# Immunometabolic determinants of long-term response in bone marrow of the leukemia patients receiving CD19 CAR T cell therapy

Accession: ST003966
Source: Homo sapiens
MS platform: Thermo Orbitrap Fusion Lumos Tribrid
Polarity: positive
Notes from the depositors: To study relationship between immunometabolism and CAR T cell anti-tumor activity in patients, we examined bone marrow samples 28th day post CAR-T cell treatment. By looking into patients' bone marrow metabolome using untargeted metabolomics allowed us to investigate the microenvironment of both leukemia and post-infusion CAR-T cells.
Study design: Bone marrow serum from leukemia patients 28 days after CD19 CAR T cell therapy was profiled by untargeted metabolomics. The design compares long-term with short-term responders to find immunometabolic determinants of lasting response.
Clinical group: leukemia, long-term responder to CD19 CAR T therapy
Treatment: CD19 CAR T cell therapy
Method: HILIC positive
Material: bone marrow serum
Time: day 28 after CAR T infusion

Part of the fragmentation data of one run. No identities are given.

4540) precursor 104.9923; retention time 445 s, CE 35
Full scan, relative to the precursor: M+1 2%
48.9677, 26
64.0155, 100
80.0700, 26

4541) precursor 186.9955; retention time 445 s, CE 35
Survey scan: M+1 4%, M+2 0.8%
85.0720, 31
97.8711, 29
104.9920, 100
105.9952, 80
112.9782, 30

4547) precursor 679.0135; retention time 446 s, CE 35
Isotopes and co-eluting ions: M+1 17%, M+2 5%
104.9921, 68
186.9952, 81
268.9983, 100
351.0011, 10
433.0039, 31

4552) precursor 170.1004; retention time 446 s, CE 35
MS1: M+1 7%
56.0584, 8
62.9815, 10
69.8949, 9
70.0650, 22
75.0333, 8
87.9291, 9
111.0913, 15
128.9531, 17
136.9109, 9
170.0999, 100

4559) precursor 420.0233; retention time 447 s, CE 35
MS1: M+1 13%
104.9919, 22
174.0133, 87
186.9949, 9
195.9952, 100
214.0057, 5
256.0163, 16
277.9981, 38
338.0191, 7

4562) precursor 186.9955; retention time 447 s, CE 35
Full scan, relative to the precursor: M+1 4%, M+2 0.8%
45.6743, 51
52.8191, 59
57.0727, 54
59.3154, 60
64.4882, 51
70.9806, 51
79.8295, 51
100.7736, 56
104.9918, 80
149.5960, 78
149.6075, 68
149.6216, 100
149.6448, 71
178.2922, 82

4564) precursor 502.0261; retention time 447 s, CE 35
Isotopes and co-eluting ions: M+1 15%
104.9921, 20
174.0136, 75
186.9953, 10
195.9955, 100
214.0061, 20
256.0167, 18
268.9983, 5
277.9986, 70
296.0091, 4
338.0196, 21
360.0014, 8

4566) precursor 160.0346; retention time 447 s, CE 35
44.0492, 18
48.4965, 19
50.4431, 16
50.7256, 42
54.8044, 18
56.3252, 18
59.6160, 21
95.7537, 19
142.0445, 18
160.0340, 100

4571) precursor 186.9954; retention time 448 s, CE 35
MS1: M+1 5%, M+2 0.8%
42.0482, 13
62.9815, 100
124.9546, 14
130.1714, 13
133.8576, 13
140.1716, 16
163.1251, 15

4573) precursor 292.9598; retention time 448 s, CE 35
62.9815, 4
128.9531, 100
170.0999, 7

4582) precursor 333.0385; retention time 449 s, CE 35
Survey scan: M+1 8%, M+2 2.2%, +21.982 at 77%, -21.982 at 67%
62.9815, 9
189.0043, 100
228.9969, 16

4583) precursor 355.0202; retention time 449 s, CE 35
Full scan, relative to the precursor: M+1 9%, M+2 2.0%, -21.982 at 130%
189.0046, 100
355.0206, 9

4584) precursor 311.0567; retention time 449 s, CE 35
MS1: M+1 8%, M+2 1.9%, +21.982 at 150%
62.9815, 6
104.9920, 5
189.0047, 100

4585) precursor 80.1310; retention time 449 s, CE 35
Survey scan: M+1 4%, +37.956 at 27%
42.0416, 10
44.0462, 38
48.0744, 6
60.0743, 28
61.0916, 7
62.0884, 100

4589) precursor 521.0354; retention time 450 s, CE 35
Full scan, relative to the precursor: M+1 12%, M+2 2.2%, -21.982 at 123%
189.0047, 100
355.0201, 5
521.0351, 5

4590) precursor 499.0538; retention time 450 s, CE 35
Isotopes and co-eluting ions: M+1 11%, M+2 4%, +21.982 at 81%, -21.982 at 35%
62.9815, 7
167.0224, 42
189.0044, 83
355.0197, 100

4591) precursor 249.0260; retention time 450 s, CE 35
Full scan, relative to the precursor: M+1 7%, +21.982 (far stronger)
62.9815, 93
167.0224, 83
189.0043, 100

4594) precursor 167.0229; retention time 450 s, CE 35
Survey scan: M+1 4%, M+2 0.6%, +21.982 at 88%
44.0534, 29
45.0333, 92
48.9101, 28
48.9346, 30
62.9814, 100
69.9240, 31
76.0797, 29
81.0486, 32
89.0594, 53

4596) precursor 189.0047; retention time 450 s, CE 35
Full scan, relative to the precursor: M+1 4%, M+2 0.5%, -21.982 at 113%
62.9816, 100
95.8631, 78
102.1295, 76
171.1263, 75

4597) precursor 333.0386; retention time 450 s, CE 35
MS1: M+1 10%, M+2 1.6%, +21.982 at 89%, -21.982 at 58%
128.9533, 4
170.1002, 100
189.0051, 5
190.0082, 4

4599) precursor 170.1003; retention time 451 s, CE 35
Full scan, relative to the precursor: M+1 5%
59.0602, 13
62.9815, 25
63.9031, 11
68.0493, 20
70.0647, 36
111.0912, 30
128.9531, 21
140.9227, 12
141.8475, 12
170.0998, 100

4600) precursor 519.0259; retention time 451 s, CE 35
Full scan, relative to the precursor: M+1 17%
128.9531, 10
189.0044, 82
190.0079, 6
191.0085, 6
271.0068, 12
272.0105, 6
273.0119, 9
294.9688, 5
355.0196, 100
437.0219, 11

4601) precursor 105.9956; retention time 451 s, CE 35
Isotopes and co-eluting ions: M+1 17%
63.0063, 40
70.0649, 100
72.0922, 46
88.0755, 83

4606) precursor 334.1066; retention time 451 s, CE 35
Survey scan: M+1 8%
128.9532, 8
169.9857, 5
170.1001, 100

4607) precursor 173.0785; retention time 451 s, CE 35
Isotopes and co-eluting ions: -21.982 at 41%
86.0964, 58
90.9763, 25
131.0800, 21
173.0777, 100

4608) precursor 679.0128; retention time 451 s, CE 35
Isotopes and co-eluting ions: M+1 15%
104.9921, 65
186.9953, 79
268.9984, 100
351.0013, 11
433.0042, 32

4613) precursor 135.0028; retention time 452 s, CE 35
56.6957, 70
58.6374, 73
59.2593, 67
74.1387, 100
74.6732, 70
92.7064, 73
97.5565, 69
111.9700, 70
126.7821, 66

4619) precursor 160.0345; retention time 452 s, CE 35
61.9367, 24
101.0412, 23
111.8948, 27
160.0339, 100

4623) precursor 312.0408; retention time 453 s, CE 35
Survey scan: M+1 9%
148.0341, 100
189.0043, 8

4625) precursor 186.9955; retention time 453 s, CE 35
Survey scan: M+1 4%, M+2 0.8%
41.1843, 40
42.0949, 38
42.8504, 34
44.1064, 31
50.7257, 67
52.5466, 32
62.9815, 64
75.2827, 31
126.2573, 37
148.0342, 59
178.2832, 85
178.2928, 100

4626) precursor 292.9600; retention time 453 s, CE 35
128.9531, 100

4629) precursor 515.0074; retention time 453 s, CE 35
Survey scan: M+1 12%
104.9919, 100
186.9949, 80
268.9978, 94

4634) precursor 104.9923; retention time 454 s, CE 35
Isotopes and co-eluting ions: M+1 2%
54.0544, 14
58.0649, 100
59.0683, 17
64.0155, 66

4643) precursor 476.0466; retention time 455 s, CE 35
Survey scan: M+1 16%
148.0340, 100
189.0044, 10
230.0373, 6
312.0402, 13

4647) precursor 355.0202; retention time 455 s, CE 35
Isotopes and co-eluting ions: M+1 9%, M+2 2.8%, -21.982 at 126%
189.0047, 100
355.0207, 8

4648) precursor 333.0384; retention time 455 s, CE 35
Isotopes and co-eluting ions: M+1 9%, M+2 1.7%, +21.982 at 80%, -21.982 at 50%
62.9815, 9
189.0044, 100
228.9969, 15

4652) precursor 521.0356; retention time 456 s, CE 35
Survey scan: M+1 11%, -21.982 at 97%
189.0047, 100
355.0198, 5
521.0350, 5

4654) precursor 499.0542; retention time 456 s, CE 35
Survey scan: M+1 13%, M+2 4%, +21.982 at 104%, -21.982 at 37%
62.9815, 7
167.0224, 42
189.0043, 78
355.0195, 100
499.0529, 4

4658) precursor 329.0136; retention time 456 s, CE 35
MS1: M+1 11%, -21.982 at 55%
62.9815, 18
82.9447, 6
98.9839, 13
104.9920, 10
184.9797, 77
189.0047, 100
224.9723, 12
228.9974, 11
329.0123, 6

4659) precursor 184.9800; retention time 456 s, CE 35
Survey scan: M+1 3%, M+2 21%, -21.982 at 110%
50.8955, 45
57.0333, 40
59.0521, 42
62.9817, 100
71.9718, 39
88.9925, 45
108.0465, 41
109.0310, 41
109.1227, 40
141.8720, 42
157.1629, 42

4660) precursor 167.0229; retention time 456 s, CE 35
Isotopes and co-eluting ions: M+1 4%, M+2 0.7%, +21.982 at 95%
42.0337, 13
45.0333, 100
62.9815, 16
89.0594, 23

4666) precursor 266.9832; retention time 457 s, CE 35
72.0078, 34
86.0238, 28
111.8574, 29
116.0437, 34
141.9060, 31
158.0095, 31
162.9939, 42
170.1858, 28
176.1004, 32
180.0198, 59
184.9795, 100
192.0562, 77
192.2429, 34
263.7240, 28

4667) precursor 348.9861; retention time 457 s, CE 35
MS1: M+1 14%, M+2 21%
59.9553, 5
114.0522, 6
121.9916, 6
124.1332, 5
128.9532, 7
180.0196, 7
184.8888, 16
184.9793, 100
186.0289, 7
192.0558, 10
226.9322, 6
229.9963, 7
266.9820, 6
267.0888, 10

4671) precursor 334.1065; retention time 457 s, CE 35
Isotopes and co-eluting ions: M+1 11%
104.9921, 5
128.9532, 13
170.1002, 100

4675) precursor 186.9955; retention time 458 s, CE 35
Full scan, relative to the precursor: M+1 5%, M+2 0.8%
104.9919, 100

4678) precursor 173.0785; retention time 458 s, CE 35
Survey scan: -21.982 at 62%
48.9934, 22
64.0267, 23
67.0542, 30
83.0268, 23
86.0961, 30
173.0779, 100

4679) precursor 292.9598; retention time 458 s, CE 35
128.9530, 100

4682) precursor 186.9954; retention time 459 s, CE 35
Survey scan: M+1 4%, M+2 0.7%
42.9544, 25
99.9982, 22
104.9918, 100
105.9954, 50
111.0099, 22
132.8236, 22
145.1105, 22

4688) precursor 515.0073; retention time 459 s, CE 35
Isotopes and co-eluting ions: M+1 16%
104.9921, 99
186.9952, 82
268.9981, 100

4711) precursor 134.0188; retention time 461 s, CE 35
46.2586, 90
47.8493, 91
49.0457, 81
57.2712, 85
61.0002, 84
70.0650, 90
75.5443, 83
76.3874, 87
81.2464, 86
89.2019, 86
96.7152, 100

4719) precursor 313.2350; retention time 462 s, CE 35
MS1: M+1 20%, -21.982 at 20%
62.9816, 7
104.9921, 6
141.0934, 6
142.0337, 6
147.8404, 6
148.0341, 13
149.0376, 16
231.0349, 7
274.7876, 5
291.2352, 6
313.2344, 100

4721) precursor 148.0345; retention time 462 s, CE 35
46.9948, 41
57.9460, 9
74.0056, 100
85.0218, 10
88.0214, 13
97.8564, 9
120.0111, 14

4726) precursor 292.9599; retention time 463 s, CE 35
128.9530, 100

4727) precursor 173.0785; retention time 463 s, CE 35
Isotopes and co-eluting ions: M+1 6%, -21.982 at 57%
41.9748, 29
46.2405, 26
50.7260, 32
50.8403, 28
51.5000, 26
82.7577, 25
86.0962, 60
101.3747, 28
113.1636, 25
123.2252, 26
137.2704, 27
173.0780, 100

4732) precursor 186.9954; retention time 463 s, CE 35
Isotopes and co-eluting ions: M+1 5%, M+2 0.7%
104.9919, 100

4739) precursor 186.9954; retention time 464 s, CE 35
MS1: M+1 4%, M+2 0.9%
57.0278, 28
88.0612, 29
104.9919, 100
105.9953, 95
153.1344, 31

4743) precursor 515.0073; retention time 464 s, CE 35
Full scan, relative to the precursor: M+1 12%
104.9921, 100
186.9952, 81
268.9983, 100

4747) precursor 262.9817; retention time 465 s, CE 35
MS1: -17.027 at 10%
66.9025, 20
83.0414, 16
104.9919, 100
108.0066, 16
118.9951, 19
125.9882, 17
257.8628, 19

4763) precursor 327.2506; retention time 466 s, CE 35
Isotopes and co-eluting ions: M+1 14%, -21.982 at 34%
80.9475, 76
95.0490, 15
96.9025, 14
98.9839, 57
104.0398, 15
104.9922, 35
106.8916, 13
146.1833, 13
184.8889, 21
327.2499, 100

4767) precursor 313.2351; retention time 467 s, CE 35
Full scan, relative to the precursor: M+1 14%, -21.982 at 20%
99.0590, 8
117.9706, 8
159.8855, 9
179.9154, 9
313.2344, 100

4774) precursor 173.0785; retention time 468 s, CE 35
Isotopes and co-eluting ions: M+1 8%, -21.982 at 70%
44.0494, 23
45.0721, 20
55.0541, 23
86.0961, 59
95.0152, 20
173.0778, 100

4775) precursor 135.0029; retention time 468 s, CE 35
41.0879, 93
52.7953, 85
59.7140, 90
72.5646, 85
78.4521, 85
84.1690, 88
88.5001, 95
88.5701, 84
97.0416, 88
97.7183, 91
98.2255, 83
100.2605, 85
114.0998, 100
116.4118, 87

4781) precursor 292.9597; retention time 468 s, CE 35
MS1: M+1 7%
128.9531, 100

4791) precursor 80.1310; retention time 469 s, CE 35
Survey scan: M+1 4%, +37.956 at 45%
42.0416, 12
44.0462, 30
58.0697, 5
60.0743, 24
61.0916, 7
62.0884, 100
71.0512, 4

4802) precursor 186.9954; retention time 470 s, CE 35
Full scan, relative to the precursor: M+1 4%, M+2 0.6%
104.9919, 100

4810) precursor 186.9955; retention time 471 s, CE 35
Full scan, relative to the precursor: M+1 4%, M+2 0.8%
40.2872, 27
41.1581, 31
41.6402, 30
44.7581, 30
44.9757, 27
49.8771, 29
72.2591, 27
88.6956, 35
91.7175, 28
101.2072, 27
104.9919, 88
105.9953, 100
108.5217, 33
178.2920, 34

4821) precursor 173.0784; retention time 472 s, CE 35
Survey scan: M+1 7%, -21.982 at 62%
82.9327, 20
83.9192, 20
86.0961, 49
88.1168, 29
173.0780, 100

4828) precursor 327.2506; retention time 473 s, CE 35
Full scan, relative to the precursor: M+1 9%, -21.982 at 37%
49.0162, 15
80.9476, 34
98.9839, 84
172.0808, 18
192.9442, 19
243.2430, 17
327.2501, 100

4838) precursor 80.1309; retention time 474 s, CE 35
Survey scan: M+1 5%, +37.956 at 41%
42.0416, 11
44.0462, 37
49.9957, 4
60.0743, 30
61.0916, 9
62.0884, 100
70.0611, 5

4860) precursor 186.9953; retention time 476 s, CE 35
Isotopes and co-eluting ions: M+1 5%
104.9919, 100
160.0475, 4

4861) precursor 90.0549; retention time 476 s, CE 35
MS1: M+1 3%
44.0493, 100

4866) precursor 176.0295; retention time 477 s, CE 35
45.0333, 24
60.0805, 54
61.0281, 40
62.9815, 29
85.0282, 40
117.0539, 27
124.1087, 22
126.1305, 21
172.8029, 19
176.0289, 100

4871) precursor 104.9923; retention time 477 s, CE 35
44.0494, 79
55.0475, 48
55.9428, 40
56.9000, 46
58.0649, 88
60.0806, 100
64.0156, 97
71.9214, 43
73.9218, 43
77.0938, 42
95.0489, 75

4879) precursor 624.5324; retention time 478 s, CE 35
134.0183, 69
176.0286, 100
408.0030, 64
431.7405, 76
499.4113, 68
539.4886, 69
606.0452, 73

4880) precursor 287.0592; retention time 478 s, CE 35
134.0184, 100
176.0289, 82
176.0399, 16

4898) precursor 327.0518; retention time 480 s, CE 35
98.9838, 13
134.0184, 100

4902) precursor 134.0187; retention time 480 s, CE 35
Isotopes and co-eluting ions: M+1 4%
43.0289, 26
44.0493, 100
45.0527, 19
91.0579, 22
92.0588, 43
134.0187, 20

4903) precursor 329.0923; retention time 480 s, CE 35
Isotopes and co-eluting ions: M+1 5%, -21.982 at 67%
86.9927, 7
134.0186, 47
158.0298, 8
176.0405, 100

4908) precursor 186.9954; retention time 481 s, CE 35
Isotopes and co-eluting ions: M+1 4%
42.5490, 4
50.7261, 4
57.0697, 5
65.4580, 4
104.9919, 100
178.2901, 14

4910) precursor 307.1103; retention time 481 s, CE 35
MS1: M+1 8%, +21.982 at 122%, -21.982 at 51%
86.9927, 9
134.0186, 53
136.0479, 5
158.0299, 8
176.0405, 100

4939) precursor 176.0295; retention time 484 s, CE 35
45.9233, 32
62.9813, 100
66.9859, 31
86.9927, 83
134.0181, 93
176.0290, 55

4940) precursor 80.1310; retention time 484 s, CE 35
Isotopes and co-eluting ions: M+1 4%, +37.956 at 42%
42.0416, 7
44.0462, 34
46.0378, 4
47.0244, 5
56.9859, 5
60.0743, 24
61.0917, 6
62.0884, 100

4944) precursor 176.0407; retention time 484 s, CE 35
40.9304, 48
51.0136, 46
62.9815, 97
74.9055, 50
134.0184, 100

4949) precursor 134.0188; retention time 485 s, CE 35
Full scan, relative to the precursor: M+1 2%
44.0493, 100
66.9066, 81
85.0437, 64
110.9944, 70
125.1098, 65

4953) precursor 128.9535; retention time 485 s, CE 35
42.0337, 57
44.0493, 81
55.0541, 66
59.0602, 41
61.9737, 36
62.9814, 100
68.0493, 50
70.0649, 35
83.0601, 73
84.0805, 32
100.0539, 30
111.0913, 70
128.9531, 86

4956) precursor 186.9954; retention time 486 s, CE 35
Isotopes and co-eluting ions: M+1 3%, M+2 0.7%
104.9919, 100
178.2923, 6

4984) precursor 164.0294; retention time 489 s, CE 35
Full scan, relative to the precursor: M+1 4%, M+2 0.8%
62.9815, 100
120.0028, 19
164.0289, 6

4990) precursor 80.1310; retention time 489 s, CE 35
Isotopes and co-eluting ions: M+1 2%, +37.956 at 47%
42.0417, 10
44.0463, 31
48.0745, 6
60.0745, 31
62.0886, 100

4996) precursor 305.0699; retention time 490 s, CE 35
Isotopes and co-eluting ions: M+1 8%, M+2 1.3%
62.9815, 21
120.0030, 29
164.0292, 100

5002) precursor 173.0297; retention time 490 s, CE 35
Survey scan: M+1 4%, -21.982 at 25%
68.0492, 6
86.0597, 11
86.0962, 6
90.9279, 5
173.0292, 100

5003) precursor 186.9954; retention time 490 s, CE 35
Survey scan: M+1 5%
44.0061, 8
48.9410, 9
96.1119, 8
104.9918, 100
114.0699, 8
165.8944, 8
167.0063, 10
170.0071, 9
